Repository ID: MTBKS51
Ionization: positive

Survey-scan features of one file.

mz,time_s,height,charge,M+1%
708.490,1033,1.9e2,1,66
615.497,1033,1.8e2,-,-
650.618,1033,1.7e2,-,-
573.458,1033,1.7e2,-,-
571.452,1033,1.7e2,-,-
525.490,1033,1.7e2,-,-
593.556,1033,1.6e2,-,-
579.534,1034,1.6e2,-,-
582.569,1034,2.1e2,-,-
357.257,1034,1.5e2,-,-
607.569,1034,1.5e2,-,-
633.575,1034,1.4e2,-,-
498.383,1035,1.6e2,-,-
607.558,1035,1.6e2,-,-
565.522,1035,1.7e2,-,-
601.499,1035,1.5e2,-,-
468.398,1036,2.2e2,-,-
507.444,1036,1.4e2,-,-
605.553,1036,1.5e2,-,-
539.511,1036,1.4e2,-,-
521.464,1036,1.4e2,-,-
526.515,1037,1.5e2,-,-
684.177,1038,6.5e2,1,67
616.554,1038,1.9e2,1,48
698.194,1038,1.8e2,1,70
560.497,1039,1.8e2,-,-
357.252,1039,1.5e2,1,29
466.414,1039,1.5e2,-,-
630.562,1039,1.9e2,-,-
596.577,1039,1.9e2,-,-
419.316,1039,1.5e2,-,-
676.639,1039,1.4e2,-,-
542.429,1040,1.6e2,-,-
588.522,1040,2.0e2,-,-
586.483,1040,1.9e2,-,-
578.539,1041,2.9e2,-,-
608.581,1041,2.7e2,1,47
623.587,1041,1.4e2,-,-
551.502,1041,1.6e2,-,-
646.595,1042,2.0e2,-,-
454.364,1042,1.7e2,-,-
563.503,1042,1.6e2,-,-
621.587,1042,1.5e2,-,-
622.597,1043,2.4e2,-,-
482.420,1043,2.4e2,-,-
494.447,1043,1.9e2,-,-
662.625,1043,1.7e2,1,56
571.456,1043,1.6e2,-,-
674.621,1043,1.5e2,1,55
702.528,1043,1.5e2,-,-
498.390,1043,1.5e2,-,-
628.530,1043,1.8e2,-,-
612.514,1043,1.4e2,-,-
585.477,1043,1.4e2,-,-
632.581,1044,2.3e2,-,-
700.580,1044,1.9e2,-,-
577.520,1044,1.5e2,-,-
860.632,1044,1.5e2,1,57
702.518,1044,1.4e2,-,-
596.585,1044,2.1e2,1,40
574.507,1044,2.0e2,-,-
816.608,1044,2.0e2,1,52
635.582,1044,1.5e2,-,-
509.461,1044,1.4e2,-,-
659.552,1045,1.5e2,-,-
469.399,1045,1.5e2,-,-
592.549,1045,2.7e2,-,-
772.583,1046,2.6e2,1,43
634.595,1046,2.4e2,-,-
699.578,1046,1.6e2,-,-
603.528,1046,1.6e2,-,-
630.567,1046,1.7e2,-,-
728.567,1047,2.7e2,1,47
792.529,1047,2.1e2,1,72
699.571,1047,1.8e2,-,-
579.542,1047,1.5e2,-,-
357.254,1047,1.4e2,-,-
614.495,1048,2.6e2,-,-
528.403,1048,2.6e2,-,-
644.584,1048,1.7e2,-,-
797.488,1048,1.4e2,-,-
684.550,1048,3.3e2,1,51
424.360,1049,1.5e2,-,-
620.581,1049,2.7e2,-,-
660.610,1049,1.6e2,-,-
591.533,1049,1.5e2,-,-
640.525,1050,3.0e2,1,57
566.532,1050,2.8e2,-,-
700.577,1050,2.0e2,-,-
642.548,1050,1.6e2,-,-
593.547,1050,1.4e2,-,-
644.575,1050,1.5e2,-,-
596.491,1051,2.5e2,-,-
600.494,1051,1.9e2,-,-
518.445,1051,1.5e2,-,-
654.559,1051,1.5e2,-,-
570.454,1051,2.2e2,-,-
558.466,1051,1.8e2,-,-
523.477,1051,1.6e2,-,-
556.435,1051,1.5e2,-,-
561.486,1051,1.4e2,-,-
552.500,1052,3.9e2,-,-
601.478,1052,1.7e2,-,-
670.572,1052,1.6e2,-,-
509.453,1052,1.5e2,-,-
508.462,1052,2.7e2,-,-
648.609,1052,2.0e2,-,-
513.401,1052,1.6e2,-,-
519.439,1052,1.5e2,-,-
464.408,1052,1.5e2,-,-
658.594,1052,1.4e2,-,-
554.539,1053,1.9e2,-,-
568.551,1053,1.9e2,-,-
557.435,1053,1.7e2,-,-
507.443,1053,1.6e2,-,-
464.403,1053,1.5e2,-,-
612.517,1053,1.5e2,-,-
536.495,1053,2.8e2,-,-
540.529,1053,1.4e2,-,-
440.353,1054,2.7e2,-,-
510.484,1054,1.8e2,-,-
494.452,1054,1.7e2,-,-
478.420,1054,1.6e2,-,-
614.499,1054,2.4e2,-,-
468.403,1054,1.9e2,-,-
670.560,1054,1.7e2,-,-
542.425,1054,1.7e2,-,-
646.595,1055,1.9e2,-,-
622.596,1055,2.3e2,-,-
102.127,1055,2.2e2,-,-
551.502,1055,1.8e2,-,-
563.499,1055,1.5e2,-,-
603.520,1055,1.4e2,-,-
482.429,1056,2.0e2,-,-
600.504,1056,1.7e2,-,-
401.276,1057,2.4e2,-,-
776.203,1057,1.7e2,1,71
273.162,1057,1.4e2,-,-
357.251,1057,2.2e2,1,25
526.511,1057,1.5e2,-,-
473.354,1057,1.5e2,-,-
585.468,1057,1.4e2,-,-
594.572,1058,2.4e2,-,-
445.307,1058,2.2e2,-,-
554.534,1058,1.7e2,-,-
496.464,1058,1.5e2,-,-
616.541,1058,1.8e2,-,-
610.598,1059,2.0e2,-,-
664.633,1059,1.4e2,-,-
640.551,1059,1.4e2,-,-
628.534,1060,1.9e2,-,-
607.565,1060,1.7e2,-,-
495.444,1060,1.4e2,-,-
410.338,1060,2.3e2,-,-
642.554,1060,1.6e2,-,-
603.535,1060,1.4e2,-,-
520.464,1061,2.2e2,-,-
630.562,1061,1.6e2,-,-
584.479,1061,1.5e2,-,-
507.437,1061,1.5e2,-,-
505.424,1061,1.5e2,-,-
487.370,1061,1.4e2,-,-
634.598,1061,2.3e2,-,-
519.442,1061,1.6e2,-,-
498.390,1061,1.5e2,-,-
482.421,1062,2.5e2,-,-
577.522,1062,1.6e2,-,-
554.543,1062,1.6e2,-,-
504.431,1062,1.4e2,-,-
490.417,1062,1.4e2,-,-
454.374,1062,2.5e2,-,-
510.479,1062,2.2e2,-,-
506.448,1062,2.1e2,-,-
656.551,1062,1.7e2,-,-
662.629,1062,1.6e2,1,56
556.437,1062,1.6e2,-,-
478.418,1062,1.5e2,-,-
645.566,1062,1.4e2,-,-
620.583,1063,2.6e2,-,-
548.494,1063,2.5e2,-,-
540.523,1063,1.9e2,-,-
650.621,1063,1.9e2,-,-
556.444,1063,1.8e2,-,-
526.409,1063,1.5e2,-,-
588.521,1063,2.1e2,-,-
494.449,1063,1.9e2,-,-
600.502,1063,1.9e2,-,-
480.434,1063,1.8e2,-,-
523.474,1063,1.7e2,-,-
452.396,1063,1.6e2,-,-
438.374,1063,1.6e2,-,-
635.595,1063,1.4e2,-,-
539.509,1063,1.4e2,-,-
636.610,1064,2.1e2,-,-
573.461,1064,1.7e2,-,-
547.475,1064,1.5e2,-,-
466.415,1064,1.5e2,-,-
571.457,1064,1.5e2,-,-
479.417,1064,1.4e2,-,-
590.540,1064,2.7e2,-,-
552.524,1064,2.7e2,1,53
440.352,1064,2.4e2,-,-
410.343,1064,2.1e2,-,-
496.460,1064,2.1e2,-,-
565.510,1064,1.9e2,-,-
529.415,1064,1.8e2,-,-
532.459,1064,1.8e2,-,-
563.507,1064,1.6e2,-,-
509.460,1064,1.6e2,-,-
558.477,1064,1.5e2,-,-
530.439,1064,1.5e2,-,-
624.615,1064,1.5e2,-,-
527.420,1064,1.4e2,-,-
604.555,1065,2.4e2,-,-
480.430,1065,1.8e2,-,-
616.548,1065,1.8e2,1,61
644.579,1065,1.6e2,-,-
605.545,1065,1.6e2,-,-
493.428,1065,1.5e2,-,-
579.541,1065,1.4e2,-,-
538.508,1066,2.6e2,-,-
614.497,1066,2.5e2,-,-
498.385,1066,1.8e2,-,-
518.442,1066,1.6e2,-,-
670.570,1066,1.5e2,-,-
504.432,1066,1.5e2,-,-
658.491,1066,1.4e2,1,63
615.500,1066,1.9e2,-,-
535.476,1066,1.8e2,-,-
561.487,1066,1.6e2,-,-
699.571,1066,1.5e2,-,-
557.446,1066,1.5e2,-,-
585.472,1066,1.4e2,-,-
589.520,1066,1.4e2,-,-
676.640,1066,1.4e2,-,-
505.428,1066,1.4e2,-,-
570.452,1067,2.4e2,-,-
586.485,1067,2.0e2,-,-
507.442,1067,1.7e2,-,-
698.587,1067,1.5e2,-,-
546.478,1067,1.7e2,-,-
103.956,1068,2.7e2,-,-
527.834,1068,2.3e2,-,-
488.808,1068,4.6e2,-,-
486.806,1068,3.8e2,1,40
111.015,1069,9.9e2,-,-
190.977,1069,6.7e2,-,-
112.015,1069,6.2e2,-,-
338.866,1069,4.9e2,-,-
336.868,1069,4.8e2,-,-
192.976,1069,4.2e2,-,-
467.787,1069,4.0e2,-,-
100.509,1069,3.8e2,-,-
139.988,1069,3.6e2,-,-
304.875,1069,3.2e2,-,-
102.507,1069,6.5e2,-,-
103.506,1069,4.2e2,-,-
123.957,1069,3.8e2,-,-
139.925,1069,3.7e2,-,-
104.506,1069,3.4e2,-,-
152.954,1069,3.1e2,-,-
194.976,1069,2.9e2,-,-
107.962,1069,2.5e2,-,-
312.885,1069,2.4e2,-,-
109.962,1069,1.6e2,-,-
143.920,1070,3.9e2,-,-
241.881,1070,2.5e2,1,28
144.981,1070,3.6e2,-,-
223.987,1070,2.8e2,-,-
146.981,1070,2.1e2,-,-
158.003,1070,1.5e2,-,-
131.930,1071,3.9e2,-,-
133.929,1071,1.9e2,-,-
300.888,1071,1.7e2,-,-
128.951,1073,2.6e2,1,16
285.854,1073,1.4e2,-,-
110.016,1073,4.7e2,-,-
149.953,1073,3.3e2,-,-
151.951,1073,2.3e2,1,20
182.980,1074,6.1e2,1,13
303.878,1074,1.5e2,-,-
295.877,1075,2.1e2,-,-
158.958,1075,7.2e2,-,-
154.988,1076,4.7e2,-,-
111.975,1076,2.2e2,-,-
113.958,1077,8.2e2,-,-
258.880,1077,3.8e2,-,-
408.780,1077,1.5e2,1,20
141.953,1077,9.6e2,-,-
130.966,1077,3.7e2,1,11
363.780,1078,1.6e2,-,-
139.965,1078,1.5e2,-,-
159.968,1079,1.8e2,-,-
287.882,1080,4.5e2,1,14
142.962,1080,1.5e2,-,-
186.958,1081,2.0e2,-,-
114.966,1081,1.4e2,-,-
246.859,1082,3.2e2,1,12
186.955,1084,1.5e2,-,-
118.942,1125,1.4e2,-,-
